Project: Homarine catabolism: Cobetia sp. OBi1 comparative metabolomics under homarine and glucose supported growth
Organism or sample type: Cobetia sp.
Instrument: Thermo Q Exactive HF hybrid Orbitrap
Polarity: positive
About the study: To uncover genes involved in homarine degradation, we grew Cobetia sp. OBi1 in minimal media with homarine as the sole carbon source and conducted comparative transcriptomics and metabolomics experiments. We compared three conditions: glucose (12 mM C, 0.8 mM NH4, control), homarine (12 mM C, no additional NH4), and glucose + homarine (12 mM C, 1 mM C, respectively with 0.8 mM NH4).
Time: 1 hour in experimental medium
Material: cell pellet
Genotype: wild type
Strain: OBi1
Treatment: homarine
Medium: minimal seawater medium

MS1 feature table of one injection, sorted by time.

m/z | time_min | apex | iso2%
141.955 | 10.24 | 1.1e4 | -
236.073 | 10.25 | 1.8e4 | -
231.970 | 10.25 | 1.1e4 | -
154.025 | 10.25 | 9.3e3 | -
168.003 | 10.29 | 1.0e4 | -
176.007 | 10.29 | 9.0e3 | -
127.073 | 10.31 | 6.6e4 | -
261.145 | 10.31 | 3.6e4 | -
189.985 | 10.31 | 2.3e4 | -
191.103 | 10.31 | 2.1e4 | -
312.041 | 10.31 | 2.0e4 | -
171.074 | 10.31 | 1.9e4 | -
180.087 | 10.31 | 1.3e4 | -
193.095 | 10.31 | 1.3e4 | -
205.056 | 10.31 | 9.3e3 | -
384.979 | 10.31 | 8.0e3 | -
128.071 | 10.33 | 5.5e4 | -
348.071 | 10.33 | 2.2e4 | -
385.099 | 10.33 | 1.0e4 | -
190.045 | 10.34 | 1.1e4 | -
234.186 | 10.36 | 8.6e3 | -
382.131 | 10.38 | 2.5e4 | -
340.084 | 10.38 | 9.8e3 | -
357.099 | 10.38 | 8.9e3 | -
313.997 | 10.40 | 4.5e4 | -
261.121 | 10.40 | 2.7e4 | -
182.048 | 10.40 | 1.2e4 | -
103.124 | 10.40 | 1.0e4 | -
138.969 | 10.40 | 8.1e3 | -
278.995 | 10.42 | 1.3e4 | -
268.155 | 10.42 | 9.8e3 | -
294.033 | 10.42 | 9.1e3 | -
315.301 | 10.42 | 8.4e3 | -
272.970 | 10.43 | 5.2e4 | -
279.101 | 10.43 | 5.0e4 | -
365.106 | 10.43 | 3.7e4 | -
469.939 | 10.43 | 1.6e4 | -
356.881 | 10.43 | 1.3e4 | -
301.083 | 10.43 | 1.3e4 | -
391.961 | 10.43 | 1.2e4 | -
310.926 | 10.43 | 9.5e3 | -
130.123 | 10.43 | 9.1e3 | -
270.149 | 10.43 | 8.7e3 | -
101.060 | 10.43 | 8.7e3 | -
144.928 | 10.45 | 2.9e4 | -
176.092 | 10.45 | 2.8e4 | -
78.956 | 10.45 | 2.0e4 | -
124.042 | 10.45 | 1.3e4 | -
226.181 | 10.45 | 1.2e4 | -
218.103 | 10.45 | 8.5e3 | -
184.046 | 10.45 | 8.0e3 | -
141.051 | 10.47 | 2.1e4 | -
399.109 | 10.47 | 1.2e4 | -
148.035 | 10.47 | 1.0e4 | -
288.944 | 10.47 | 8.8e3 | -
260.161 | 10.49 | 4.6e4 | -
306.166 | 10.49 | 1.7e4 | -
383.116 | 10.49 | 1.2e4 | -
319.162 | 10.49 | 1.2e4 | -
382.878 | 10.49 | 9.2e3 | -
179.065 | 10.49 | 9.0e3 | -
203.139 | 10.50 | 5.7e4 | -
323.065 | 10.50 | 3.0e4 | -
294.952 | 10.50 | 1.9e4 | -
107.967 | 10.50 | 1.8e4 | -
166.059 | 10.50 | 1.3e4 | -
316.189 | 10.50 | 1.0e4 | -
208.935 | 10.50 | 9.7e3 | -
399.892 | 10.50 | 9.6e3 | -
122.007 | 10.50 | 9.3e3 | -
165.051 | 10.50 | 8.5e3 | -
203.053 | 10.53 | 7.9e4 | -
283.090 | 10.53 | 7.4e4 | -
62.983 | 10.53 | 4.1e4 | -
400.888 | 10.53 | 3.6e4 | -
278.903 | 10.53 | 3.5e4 | -
218.937 | 10.53 | 2.6e4 | -
335.979 | 10.53 | 2.5e4 | -
140.959 | 10.53 | 2.0e4 | -
345.046 | 10.53 | 1.8e4 | -
186.953 | 10.53 | 1.8e4 | -
478.866 | 10.53 | 1.7e4 | -
552.872 | 10.53 | 1.7e4 | -
396.917 | 10.53 | 1.4e4 | -
137.984 | 10.53 | 1.2e4 | -
194.998 | 10.53 | 1.2e4 | -
177.087 | 10.53 | 1.1e4 | -
244.080 | 10.53 | 1.0e4 | -
302.306 | 10.53 | 1.0e4 | -
447.348 | 10.53 | 9.1e3 | -
377.005 | 10.53 | 8.0e3 | -
474.894 | 10.54 | 2.5e4 | -
106.972 | 10.54 | 1.2e4 | -
300.977 | 10.54 | 1.0e4 | -
200.969 | 10.54 | 9.9e3 | -
214.984 | 10.54 | 8.7e3 | -
423.023 | 10.54 | 8.2e3 | -
179.056 | 10.58 | 2.8e4 | -
368.180 | 10.58 | 9.3e3 | -
348.203 | 10.59 | 5.6e4 | -
